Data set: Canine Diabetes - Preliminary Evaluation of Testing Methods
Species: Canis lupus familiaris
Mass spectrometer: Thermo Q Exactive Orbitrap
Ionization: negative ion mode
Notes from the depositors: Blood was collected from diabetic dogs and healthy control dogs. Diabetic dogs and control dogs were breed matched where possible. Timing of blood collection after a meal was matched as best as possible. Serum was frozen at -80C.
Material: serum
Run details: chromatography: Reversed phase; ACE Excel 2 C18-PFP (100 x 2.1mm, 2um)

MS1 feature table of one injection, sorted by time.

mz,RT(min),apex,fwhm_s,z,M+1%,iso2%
198.710,9.38,9.8e4,2,-,-,-
297.005,9.38,3.8e5,5,1,12,-
444.080,9.38,1.1e5,2,-,-,-
202.014,9.38,8.2e4,4,-,-,-
278.963,9.39,2.7e5,3,-,-,-
396.952,9.39,2.0e5,5,-,-,-
199.300,9.39,1.2e5,3,-,-,-
256.966,9.39,4.9e5,6,-,-,-
79.956,9.39,4.5e5,5,-,-,-
451.014,9.39,3.2e5,4,1,23,14
258.962,9.39,1.9e5,6,-,-,-
482.973,9.39,1.1e5,3,-,-,-
134.037,9.39,8.1e4,5,-,-,-
231.013,9.39,5.8e5,5,1,12,-
217.017,9.39,5.2e5,10,1,11,-
158.847,9.39,8.3e4,3,-,-,-
399.021,9.40,2.0e5,3,-,-,-
268.989,9.40,1.1e5,5,-,-,-
286.976,9.40,9.7e4,5,-,-,-
488.990,9.40,7.2e4,4,-,-,-
334.982,9.40,4.2e5,6,1,14,-
344.937,9.40,1.5e5,4,-,-,-
149.060,9.40,1.5e5,4,-,-,-
318.936,9.40,1.1e5,5,-,-,-
196.007,9.41,8.6e4,5,-,-,-
514.284,9.42,4.1e5,2,1,26,9
82.971,9.42,9.3e4,38,-,-,-
93.007,9.42,1.1e5,3,-,-,-
243.124,9.42,9.0e4,2,-,-,-
199.097,9.43,1.9e5,2,-,-,-
283.985,9.43,1.2e5,9,-,-,-
200.987,9.43,1.2e5,7,-,-,-
173.082,9.44,8.4e4,3,-,-,-
197.082,9.44,8.1e4,2,-,-,-
214.145,9.46,4.5e5,2,1,12,-
343.086,9.46,1.0e5,4,-,-,-
257.139,9.46,9.2e4,2,1,16,-
182.989,9.47,5.9e5,3,1,4,-
228.994,9.47,1.6e5,3,1,6,-
343.212,9.47,2.9e5,5,1,20,-
